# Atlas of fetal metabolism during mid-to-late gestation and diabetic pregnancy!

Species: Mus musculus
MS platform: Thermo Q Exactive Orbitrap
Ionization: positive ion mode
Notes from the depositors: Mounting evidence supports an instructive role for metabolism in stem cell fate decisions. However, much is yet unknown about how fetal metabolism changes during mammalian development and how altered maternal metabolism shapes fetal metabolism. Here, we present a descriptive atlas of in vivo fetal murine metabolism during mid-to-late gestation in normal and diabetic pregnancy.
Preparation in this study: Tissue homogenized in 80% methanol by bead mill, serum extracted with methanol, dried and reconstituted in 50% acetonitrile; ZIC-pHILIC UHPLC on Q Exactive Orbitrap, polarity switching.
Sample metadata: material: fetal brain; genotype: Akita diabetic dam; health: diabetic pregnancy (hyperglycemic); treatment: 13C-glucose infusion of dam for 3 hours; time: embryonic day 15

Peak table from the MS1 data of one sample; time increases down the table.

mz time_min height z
312.891 20.11 9.1e3 -
308.882 20.11 4.8e3 -
215.157 20.11 4.1e3 -
204.915 20.11 3.9e3 -
434.867 20.17 1.4e4 -
554.813 20.17 4.0e3 -
118.053 20.23 6.9e3 -
468.854 20.23 4.8e3 -
334.873 20.29 4.8e3 -
187.107 20.29 4.4e3 -
216.123 20.29 3.8e3 -
212.126 20.35 4.6e4 -
274.936 20.35 5.4e3 -
262.937 20.40 7.0e3 -
306.928 20.40 5.7e3 -
206.943 20.47 7.3e3 -
296.917 20.47 6.5e3 -
253.147 20.47 3.9e3 -
112.051 20.47 3.8e3 -
226.097 20.47 3.8e3 -
133.097 20.52 5.3e3 -
198.962 20.52 4.0e3 -
212.060 20.58 4.9e4 -
212.075 20.58 1.2e4 -
171.088 20.58 5.6e3 -
171.053 20.58 4.8e3 -
104.043 20.58 4.2e3 -
168.946 20.64 4.9e4 -
142.948 20.64 2.1e4 -
468.243 20.64 4.6e3 -
524.856 20.64 4.0e3 -
185.154 20.64 3.9e3 -
212.013 20.70 5.8e4 -
164.930 20.70 1.3e4 -
406.886 20.70 8.4e3 -
240.048 20.70 7.7e3 -
258.156 20.70 5.5e3 -
251.993 20.70 4.4e3 -
299.956 20.70 4.3e3 -
212.078 20.76 1.4e4 -
175.119 20.76 6.3e3 -
212.048 20.76 5.4e3 -
184.133 20.76 4.6e3 -
204.159 20.76 3.9e3 -
212.129 20.82 5.3e4 -
362.897 20.82 9.7e3 -
538.838 20.82 8.8e3 -
174.149 20.82 5.0e3 -
225.123 20.82 4.4e3 -
292.907 20.82 4.1e3 -
115.076 20.87 8.0e3 -
278.927 20.87 5.5e3 -
212.063 20.93 4.3e4 -
218.948 20.93 2.0e4 -
222.946 20.93 9.9e3 -
359.921 20.93 6.9e3 -
353.934 20.93 6.0e3 -
360.901 20.93 6.0e3 -
200.164 20.93 5.7e3 -
113.060 20.93 4.9e3 -
379.899 20.93 4.9e3 -
440.874 20.93 4.9e3 -
268.103 20.93 4.2e3 -
91.054 20.93 4.2e3 -
415.914 20.93 4.2e3 -
244.933 20.93 3.9e3 -
119.040 20.99 1.3e5 -
212.178 20.99 5.5e4 -
212.058 20.99 4.4e4 -
195.983 20.99 3.4e4 -
297.959 20.99 3.4e4 -
418.892 20.99 2.9e4 -
140.971 20.99 2.1e4 -
162.070 20.99 1.5e4 -
212.137 20.99 1.3e4 -
458.885 20.99 6.5e3 -
280.983 20.99 5.6e3 -
220.925 20.99 5.5e3 -
171.172 20.99 5.3e3 -
445.164 20.99 5.1e3 -
99.056 20.99 4.9e3 -
189.123 20.99 4.3e3 -
103.087 20.99 4.1e3 -
147.168 20.99 3.9e3 -
296.925 21.05 2.7e4 -
145.019 21.05 2.5e4 -
212.115 21.05 1.2e4 -
144.043 21.05 6.6e3 -
352.920 21.05 4.8e3 -
80.025 21.05 4.5e3 -
161.050 21.05 4.0e3 -
226.097 21.05 4.0e3 -
199.996 21.11 1.2e4 -
437.897 21.11 7.4e3 -
432.886 21.11 5.0e3 -
284.294 21.11 4.2e3 -
341.937 21.11 4.1e3 -
374.902 21.16 3.0e4 -
120.024 21.16 1.7e4 -
294.024 21.16 9.5e3 -
